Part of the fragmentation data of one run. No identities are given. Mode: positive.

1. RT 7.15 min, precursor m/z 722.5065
85.102:11
87.045:22
89.060:76
103.039:3
107.071:2
117.091:4
121.065:8
131.070:12
133.086:77
135.080:3
147.080:8
149.096:5
165.091:8
175.097:10
177.112:31
191.106:4
193.122:3
209.117:3
211.132:3
219.123:2
221.138:9
235.132:4
247.205:16
255.159:2
273.221:4
283.173:3
291.231:33
309.190:2
317.249:3
327.201:3
335.257:10
353.217:3
579.336:4
661.446:2
705.477:45
722.503:100

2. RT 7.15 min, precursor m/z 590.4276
85.102:17
87.045:16
89.060:88
117.091:2
121.065:14
127.148:2
131.070:8
133.086:88
147.080:7
149.096:3
165.091:20
167.106:3
175.096:6
177.112:37
191.106:4
193.122:3
209.117:9
211.133:4
221.138:10
235.131:4
247.205:23
253.143:4
255.159:4
265.164:2
273.221:5
283.174:2
291.231:52
317.247:4
335.257:14
359.203:4
403.230:2
447.258:22
485.345:3
529.373:3
573.399:100
590.426:89

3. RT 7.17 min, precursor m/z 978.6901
103.076:11
117.091:11
131.070:100
175.133:6
189.112:10
247.154:6
305.195:4
978.693:18

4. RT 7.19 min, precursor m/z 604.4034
85.102:12
87.045:41
89.060:24
103.039:87
119.070:2
121.064:8
131.070:26
133.086:24
135.080:4
147.065:14
147.080:5
149.096:4
163.096:3
163.111:2
165.091:15
175.096:26
177.112:7
179.106:2
191.091:9
191.107:2
207.122:4
209.117:6
219.122:7
235.116:12
247.205:12
273.221:2
279.140:4
291.231:30
305.247:3
317.247:2
329.195:7
335.257:10
455.337:3
461.237:21
587.379:27
604.405:100

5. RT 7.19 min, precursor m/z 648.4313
85.102:12
87.045:42
89.060:27
103.039:83
117.091:2
121.065:10
131.070:22
133.086:32
135.081:3
147.065:14
147.080:6
149.096:5
163.096:2
163.112:3
165.091:11
175.096:20
177.112:9
191.091:10
191.107:4
193.122:2
207.122:4
209.117:5
219.122:7
221.137:3
235.115:9
247.205:13
255.158:2
273.220:2
279.139:3
291.231:32
305.248:2
323.171:2
335.258:9
505.262:11
631.405:20
648.431:100

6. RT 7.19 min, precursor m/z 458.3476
85.102:10
87.044:2
89.060:32
121.065:20
133.086:33
147.080:3
165.091:23
177.112:7
209.117:12
227.127:5
247.205:7
271.153:3
291.231:13
315.180:100
335.258:3
441.320:80
458.347:11

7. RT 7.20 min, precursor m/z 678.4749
85.102:15
87.045:22
89.060:95
103.040:3
117.091:3
121.065:11
131.070:15
133.086:100
135.080:4
147.080:9
149.096:7
163.112:4
165.091:12
175.096:12
177.112:38
191.106:5
193.122:3
209.117:6
211.133:3
219.123:3
221.138:10
235.133:3
239.149:2
247.205:18
255.159:5
265.165:3
273.220:5
283.174:4
291.231:42
317.247:4
327.203:3
335.257:12
447.347:3
535.312:8
661.451:61
678.477:95

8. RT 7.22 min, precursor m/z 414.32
85.102:6
89.060:16
121.065:13
133.086:10
165.091:16
177.112:5
183.101:2
209.117:6
271.154:100
291.231:4
397.294:31

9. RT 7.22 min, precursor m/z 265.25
81.070:14
83.086:13
85.065:1
85.102:2
93.070:5
95.086:18
97.065:2
97.101:15
99.081:1
107.086:5
109.101:13
111.081:2
111.117:10
113.096:1
121.101:14
123.117:8
125.133:1
135.117:15
137.132:5
139.111:1
149.132:12
151.148:5
153.127:1
163.148:10
165.164:4
177.163:4
191.179:5
195.175:1
247.242:46
265.252:100

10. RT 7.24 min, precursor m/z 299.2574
81.070:16
83.086:24
85.065:4
85.102:2
95.086:25
97.101:32
99.081:8
109.101:22
111.117:24
121.101:3
123.117:16
125.133:8
127.112:2
129.091:3
133.101:4
135.117:8
137.133:6
147.117:3
149.132:10
151.111:3
151.148:4
161.132:3
163.148:4
165.128:3
175.148:4
179.142:3
179.179:6
181.159:3
193.159:3
235.242:9
245.226:16
253.251:11
258.279:3
263.236:30
281.248:24
299.258:100

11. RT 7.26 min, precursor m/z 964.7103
87.045:2
99.081:6
101.096:5
115.075:14
117.091:100
173.118:2
175.133:51
233.174:28
291.216:11
349.260:5
407.297:3
447.347:3
947.693:3
964.714:41

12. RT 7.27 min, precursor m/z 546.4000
80.055:3
85.102:16
86.061:10
87.045:14
89.060:74
103.039:3
121.065:22
131.070:8
133.086:76
135.080:3
147.080:7
149.097:5
163.111:3
165.091:21
175.096:4
177.112:28
191.107:4
199.125:4
209.117:13
211.133:5
221.137:7
235.134:3
247.205:16
273.222:3
283.175:3
291.231:37
315.180:4
317.247:3
335.257:14
403.232:42
485.346:4
529.373:100
546.399:47

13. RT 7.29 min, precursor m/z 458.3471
85.102:11
87.044:4
89.060:34
121.065:21
133.086:39
147.081:3
149.096:3
165.091:24
177.112:7
209.117:13
227.128:5
247.206:8
271.154:2
291.231:13
315.180:100
317.113:3
335.259:3
422.351:3
441.320:79

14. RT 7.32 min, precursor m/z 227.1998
76.043:5
81.067:6
81.070:37
83.086:100
84.945:5
85.059:5
85.102:11
89.060:7
93.071:26
94.029:9
95.086:51
97.066:23
97.102:33
99.081:7
107.086:9
109.102:26
111.081:7
111.117:21
121.065:39
121.102:34
123.118:8
125.096:10
125.133:5
134.002:5
135.117:54
137.133:9
139.112:27
139.175:5
149.133:22
153.127:13
165.091:7
191.179:96
196.903:6
209.190:61
227.199:37

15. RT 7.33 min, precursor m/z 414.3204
85.102:7
89.060:18
121.065:20
133.086:13
165.090:22
177.113:3
209.117:7
271.154:100
272.209:5
291.233:3
397.295:38

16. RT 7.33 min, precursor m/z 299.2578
81.070:21
83.086:25
95.086:19
97.102:35
107.086:6
109.101:19
111.117:19
121.101:9
123.117:16
125.132:6
127.112:9
133.101:8
135.117:6
137.133:6
141.127:29
147.117:7
149.132:6
151.113:6
161.132:8
163.148:6
165.127:6
165.164:4
167.143:4
175.147:6
179.143:8
179.179:5
181.158:5
189.164:5
193.159:6
207.174:5
235.241:5
245.226:30
253.252:16
263.236:31
281.247:19
299.258:100

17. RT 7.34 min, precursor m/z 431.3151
85.065:3
113.060:4
161.132:5
253.194:10
271.205:100
355.262:13
395.292:3
413.304:62
431.315:50

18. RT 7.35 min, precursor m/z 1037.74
103.076:9
117.091:12
131.070:100
132.073:14
175.133:5
189.112:8
247.154:5
1037.740:18

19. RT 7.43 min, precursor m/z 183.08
90.948:3
95.049:3
105.034:100
113.964:45
118.967:3
131.974:21
132.959:6
141.959:14
155.974:15
159.969:18
177.956:10
183.080:40

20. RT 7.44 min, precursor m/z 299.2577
81.070:30
83.086:37
85.102:9
95.086:30
97.102:37
107.086:10
109.101:24
111.117:25
119.086:6
121.101:10
123.117:18
125.133:11
133.101:8
135.117:8
137.132:9
141.127:29
147.117:8
149.132:8
151.112:7
153.127:5
155.143:22
161.132:8
163.148:9
165.127:10
165.164:5
175.148:7
179.143:12
189.164:8
193.159:9
207.175:6
235.242:10
245.226:47
253.253:14
263.236:44
281.247:29
299.258:100

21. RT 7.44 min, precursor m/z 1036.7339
103.076:12
115.076:3
117.091:11
131.070:100
175.133:7
189.112:11
233.175:3
247.153:5
305.194:4
1036.736:19

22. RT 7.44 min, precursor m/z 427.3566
81.071:3
95.086:3
109.101:3
165.091:100
205.121:12
409.348:11
427.359:25

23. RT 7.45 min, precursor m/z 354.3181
75.027:5
77.006:5
79.022:8
81.899:4
86.061:4
90.015:3
93.037:14
95.016:31
99.091:3
117.073:21
131.089:32
295.283:4
313.292:37
331.302:100
354.316:56

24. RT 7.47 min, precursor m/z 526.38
87.044:5
89.060:13
101.097:2
103.075:14
115.075:16
117.091:39
131.070:100
133.086:11
175.133:17
177.112:2
189.112:6
233.175:10
247.154:2

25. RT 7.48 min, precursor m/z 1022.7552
87.044:2
99.081:5
101.097:3
115.076:15
117.091:100
175.133:49
233.174:23
291.216:11
349.258:5
447.346:2
1022.755:40

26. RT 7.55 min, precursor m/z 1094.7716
103.076:10
117.091:14
131.070:100
175.133:7
189.112:10
233.175:3
247.153:7
305.197:3
1094.778:15

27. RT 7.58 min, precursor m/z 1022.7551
79.055:2
87.045:10
89.060:4
99.081:4
115.076:16
117.091:100
133.086:6
173.119:3
175.133:57
233.174:29
291.218:5
447.345:3
543.410:3
559.002:4
646.911:3
1022.754:44

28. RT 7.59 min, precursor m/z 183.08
90.948:3
95.049:3
105.034:100
113.964:55
114.948:3
118.967:4
131.974:28
132.959:7
141.959:16
155.975:18
159.969:24
177.956:13
183.080:41

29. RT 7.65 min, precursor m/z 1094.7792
103.076:12
115.076:4
117.091:13
131.070:100
175.133:8
189.112:12
247.153:6
305.193:4
1094.774:20

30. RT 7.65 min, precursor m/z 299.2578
81.071:28
83.086:29
93.070:5
95.086:47
97.102:50
107.086:7
109.101:27
111.117:33
119.085:4
121.101:5
123.117:22
125.133:10
132.863:4
133.101:8
135.117:17
137.133:16
141.127:6
147.116:6
149.132:6
151.112:9
151.148:5
161.132:9
163.148:8
165.127:7
175.148:8
179.142:8
189.163:9
193.157:6
221.225:6
235.242:8
245.226:58
247.825:5
253.252:5
263.237:68
281.245:8
299.258:100

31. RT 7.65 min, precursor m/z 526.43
85.101:2
87.044:3
89.060:47
117.091:7
131.070:21
133.086:59
175.132:2
177.112:21
221.138:4
227.200:4
239.147:3
283.175:3
327.201:100
473.360:2
509.400:4
526.429:16

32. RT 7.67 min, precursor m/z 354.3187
75.027:6
77.006:5
79.022:13
93.037:16
95.016:31
97.101:4
107.053:3
117.073:22
118.086:19
121.068:3
131.089:28
135.083:5
145.105:4
147.083:10
270.940:3
313.292:37
331.302:100
335.315:3
354.320:37

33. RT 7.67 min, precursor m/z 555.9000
87.045:2
89.060:3
99.081:2
103.076:14
115.075:10
117.091:27
131.070:100
132.074:3
133.086:3
175.133:14
189.112:6
233.175:10
247.154:4
291.217:2
305.196:2
447.347:2

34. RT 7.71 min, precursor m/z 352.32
81.070:20
83.086:3
95.086:23
97.101:6
109.101:22
111.117:3
121.101:5
123.117:16
135.116:2
137.133:5
141.127:6
161.132:3
195.174:3
299.274:2
317.284:10
335.294:100
352.321:74

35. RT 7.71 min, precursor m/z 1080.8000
87.044:2
99.081:6
101.096:4
115.075:14
117.091:100
133.085:2
175.133:51
233.174:25
291.215:8
349.258:5
407.301:2
447.348:2
1063.766:2
1080.797:44

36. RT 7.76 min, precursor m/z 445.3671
81.071:2
111.081:6
121.101:3
133.086:2
149.096:16
149.132:3
165.091:100
177.091:3
189.127:3
203.107:3
235.134:3
293.283:10
359.027:7
409.308:2
427.360:12

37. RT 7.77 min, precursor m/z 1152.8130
103.076:10
117.091:12
131.070:100
175.133:7
189.112:8
233.175:2
247.153:6
305.193:5
1152.819:15

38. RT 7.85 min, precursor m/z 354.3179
75.027:4
77.006:8
79.022:9
90.056:13
93.037:14
95.016:29
97.101:3
99.063:2
117.073:18
121.067:2
131.089:26
135.083:3
147.084:10
149.100:3
191.002:3
313.146:3
313.291:33
331.302:100
354.319:35

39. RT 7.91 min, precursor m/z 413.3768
149.096:75
175.112:7
189.127:100
203.143:6
413.378:21

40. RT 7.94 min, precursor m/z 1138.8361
87.044:3
99.081:6
101.096:4
115.075:16
117.091:100
175.133:52
233.175:27
291.216:7
349.257:2
407.299:5
447.346:4
1138.836:33

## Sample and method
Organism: Homo sapiens
Mass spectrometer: Q Exactive
Run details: method: Q Exactive; material: feces
Dataset: AMG SeedGrant
Keywords: fecal, American gut, uk gut
Accession: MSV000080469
